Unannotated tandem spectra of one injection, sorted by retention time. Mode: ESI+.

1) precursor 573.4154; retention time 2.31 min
88.112|0.8, 235.062|0.7, 261.040|3.8, 295.275|0.8, 317.181|4.4, 426.145|1.0, 426.329|1.0, 453.178|21.6, 469.119|1.1, 471.197|1.5, 513.131|1.3, 513.151|2.2, 513.202|1.1, 513.220|0.8, 513.281|0.8, 513.315|1.3, 556.311|0.8, 573.414|100.0

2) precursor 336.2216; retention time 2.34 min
88.113|4.4, 97.060|4.1, 123.092|5.7, 133.056|5.0, 149.021|5.0, 151.098|18.0, 216.962|3.0, 295.194|100.0, 313.197|6.8, 319.283|12.0

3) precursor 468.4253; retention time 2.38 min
133.081|3.3, 155.117|9.3, 172.144|4.0, 283.174|18.7, 410.373|100.0, 451.361|7.3

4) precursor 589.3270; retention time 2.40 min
59.062|11.9, 311.256|2.5, 531.277|0.6, 589.327|100.0

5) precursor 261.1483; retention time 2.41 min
88.114|10.7, 98.974|100.0, 99.975|41.8, 99.987|17.1, 115.072|8.2, 140.008|27.0, 140.968|9.0, 141.006|27.1, 158.997|43.2, 159.028|36.0, 160.001|7.2, 160.033|27.8, 200.017|16.1, 200.025|5.4, 201.066|24.3, 201.097|10.8, 244.121|14.9

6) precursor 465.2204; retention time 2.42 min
74.094|4.2, 119.084|5.6, 197.072|8.2, 220.123|37.2, 222.132|4.7, 223.138|3.5, 223.151|21.1, 225.064|13.1, 235.146|93.6, 237.160|19.9, 281.107|10.6, 292.311|3.6, 293.302|42.9, 299.131|3.7, 301.138|8.3, 310.304|5.1, 311.313|30.6, 313.130|6.5, 331.145|100.0, 331.182|7.7, 390.271|3.1, 391.279|9.4, 403.213|3.2, 405.230|4.8, 447.307|35.8, 447.332|8.9, 448.125|13.4, 465.226|28.2

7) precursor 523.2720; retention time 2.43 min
59.062|9.9, 184.075|4.1, 185.078|1.9, 331.142|2.3, 403.212|18.7, 436.178|1.1, 463.156|2.3, 463.197|1.5, 463.231|1.9, 505.354|1.6, 521.593|3.2, 523.270|100.0

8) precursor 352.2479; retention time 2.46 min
74.098|100.0, 149.024|4.8, 279.099|17.5, 279.157|3.1, 289.214|3.2, 335.294|4.3

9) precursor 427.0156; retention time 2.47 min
59.063|24.3, 85.029|93.1, 105.026|37.4, 149.022|35.6, 262.979|23.7, 301.147|50.7, 324.322|13.1, 341.123|27.0, 367.277|97.9, 383.172|100.0, 392.356|14.5

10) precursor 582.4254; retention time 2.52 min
184.073|5.0, 506.362|4.1, 524.370|100.0, 526.177|3.9, 582.424|16.5

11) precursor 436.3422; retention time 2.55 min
71.088|1.5, 113.133|1.6, 125.003|1.2, 149.023|25.7, 155.117|7.2, 167.032|4.9, 172.146|3.2, 195.124|3.3, 261.147|2.8, 279.160|4.3, 377.128|1.3, 391.285|37.8, 391.325|2.5, 436.346|100.0

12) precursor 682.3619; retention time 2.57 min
525.182|1.8, 581.243|10.4, 637.306|23.5, 682.364|100.0

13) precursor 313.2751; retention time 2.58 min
91.055|74.8, 121.027|3.6, 149.022|100.0, 165.129|3.1, 165.163|4.7, 205.085|34.1, 220.119|3.6, 239.072|4.7, 281.246|4.6, 295.191|6.8, 296.194|10.4

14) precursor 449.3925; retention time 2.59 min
59.063|100.0, 449.389|42.4

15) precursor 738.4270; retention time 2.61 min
101.109|0.7, 102.094|1.9, 102.128|16.4, 525.184|0.6, 581.244|4.3, 637.301|20.2, 736.072|0.7, 738.418|100.0

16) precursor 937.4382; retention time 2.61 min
301.140|35.3, 659.287|86.6, 937.438|100.0

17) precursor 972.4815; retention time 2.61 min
581.242|12.5, 637.304|100.0, 638.307|5.9, 654.331|39.0, 972.479|38.1

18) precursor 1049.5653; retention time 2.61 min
413.265|46.8, 413.324|14.5, 659.289|36.5, 1049.566|100.0

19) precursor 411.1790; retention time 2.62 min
59.064|11.3, 133.066|66.3, 150.021|4.8, 187.113|10.8, 196.128|22.0, 197.130|22.1, 198.129|11.1, 309.196|10.4, 310.220|41.6, 394.287|7.8, 394.353|66.4, 411.177|100.0

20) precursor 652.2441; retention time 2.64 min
184.070|10.8, 579.219|4.9, 635.294|100.0, 637.311|5.1

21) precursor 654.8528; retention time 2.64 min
337.024|5.1, 393.087|5.6, 469.119|3.5, 525.181|17.6, 526.185|3.1, 581.243|59.0, 582.248|17.5, 637.305|100.0, 638.310|61.2

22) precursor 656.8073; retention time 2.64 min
525.179|4.8, 526.186|3.9, 527.190|7.3, 581.240|18.0, 582.243|9.6, 583.249|34.4, 637.307|57.1, 638.312|4.0, 639.314|100.0, 640.313|8.6, 654.334|8.6, 656.809|16.6

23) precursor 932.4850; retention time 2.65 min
581.243|11.7, 637.306|100.0, 654.331|52.3, 932.480|14.5

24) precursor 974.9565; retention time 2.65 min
581.249|11.4, 637.306|99.6, 638.309|13.1, 639.318|6.6, 640.319|4.3, 654.330|28.3, 659.288|67.5, 660.291|3.6, 966.447|5.4, 974.960|100.0

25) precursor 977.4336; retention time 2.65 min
639.314|2.7, 659.288|89.5, 660.292|6.7, 977.437|100.0

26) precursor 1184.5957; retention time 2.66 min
397.203|4.8, 531.275|100.0, 548.298|13.3, 637.303|8.5, 654.337|3.7, 1184.602|64.6

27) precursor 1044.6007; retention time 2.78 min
391.288|9.0, 581.252|4.5, 637.306|100.0, 654.323|28.8, 654.348|16.4, 1044.597|39.4

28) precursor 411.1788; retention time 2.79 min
59.064|22.8, 123.075|9.8, 133.066|61.8, 135.085|2.6, 147.118|8.0, 151.027|10.8, 309.203|3.9, 310.224|11.7, 393.371|17.5, 411.183|100.0

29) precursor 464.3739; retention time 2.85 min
74.098|34.7, 184.067|1.5, 292.299|16.8, 310.309|13.0, 343.016|1.4, 390.281|1.4, 406.315|1.9, 423.325|1.3, 429.336|1.2, 431.085|2.9, 444.884|1.3, 446.272|2.3, 446.293|8.5, 446.310|5.2, 447.110|1.7, 447.358|3.3, 464.377|100.0

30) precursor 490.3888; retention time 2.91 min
100.112|34.3, 176.994|5.2, 285.249|3.3, 294.324|3.9, 367.312|6.0, 429.268|12.6, 446.267|9.6, 447.276|100.0, 455.334|10.1, 490.388|78.6

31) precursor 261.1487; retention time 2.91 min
98.975|100.0, 99.976|43.3, 139.998|34.1, 141.003|30.0, 141.036|21.2, 158.995|15.0, 159.031|18.7, 159.119|11.2, 159.994|3.8, 165.085|11.4, 201.025|31.6, 220.054|8.8, 226.151|26.8, 244.113|9.3

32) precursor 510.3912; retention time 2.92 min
104.107|4.6, 124.936|0.8, 167.978|4.3, 184.074|6.2, 283.177|2.3, 449.241|25.9, 467.251|1.4, 492.341|2.2, 493.492|0.9, 510.386|100.0

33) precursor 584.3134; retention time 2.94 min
107.049|2.5, 159.079|12.4, 175.014|2.6, 219.172|4.3, 231.079|4.2, 483.191|7.8, 526.253|3.3, 539.254|79.1, 584.313|100.0

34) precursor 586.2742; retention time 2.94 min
243.964|9.3, 445.277|2.7, 488.308|4.9, 525.227|80.0, 526.256|59.6, 541.269|4.8, 569.364|2.5, 586.277|100.0

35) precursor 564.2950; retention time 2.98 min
443.224|54.0, 461.227|5.6, 504.278|100.0, 564.298|53.2

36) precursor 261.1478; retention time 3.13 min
59.062|6.9, 98.975|100.0, 99.981|22.5, 140.002|37.2, 141.004|48.0, 141.034|10.7, 141.044|10.7, 142.027|5.4, 158.992|36.8, 159.043|5.7, 159.997|17.1, 160.040|11.4, 200.057|6.4, 200.998|6.4, 201.054|38.2, 244.118|35.1

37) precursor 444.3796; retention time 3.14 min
59.063|14.3, 74.097|3.7, 100.108|6.8, 185.117|10.6, 309.206|3.0, 309.216|22.0, 310.215|73.6, 311.297|11.4, 311.308|3.1, 315.258|4.6, 323.227|35.5, 324.230|100.0, 328.229|11.7, 363.328|6.6, 384.250|31.9, 384.295|5.1, 395.310|8.6, 395.323|17.2, 427.339|5.4, 427.374|5.4

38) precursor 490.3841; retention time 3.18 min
83.084|14.8, 100.112|100.0, 119.088|13.3, 204.973|20.3, 299.265|10.5, 309.257|7.1, 313.272|28.8, 414.347|24.8, 430.256|16.2, 430.298|16.9, 432.352|6.3, 432.371|16.9, 455.340|47.7, 472.340|8.8, 472.399|8.8

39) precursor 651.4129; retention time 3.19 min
59.063|4.9, 261.116|1.1, 293.220|2.6, 307.243|3.0, 327.299|1.6, 345.211|2.4, 367.094|0.8, 367.284|13.8, 385.280|0.9, 399.295|6.2, 591.135|0.5, 591.523|1.6, 651.418|100.0

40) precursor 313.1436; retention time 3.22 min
91.054|80.3, 133.099|3.3, 149.023|100.0, 170.078|3.1, 205.084|26.6, 239.068|13.0, 281.253|7.9, 296.200|11.5, 313.147|64.3

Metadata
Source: Mus musculus
Study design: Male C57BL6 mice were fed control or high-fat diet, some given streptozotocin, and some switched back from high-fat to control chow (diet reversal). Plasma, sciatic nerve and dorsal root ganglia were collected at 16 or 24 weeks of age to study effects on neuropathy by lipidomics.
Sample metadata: time: 16 weeks of age; strain: C57BL/6; treatment: high-fat diet; material: sciatic nerve
Title: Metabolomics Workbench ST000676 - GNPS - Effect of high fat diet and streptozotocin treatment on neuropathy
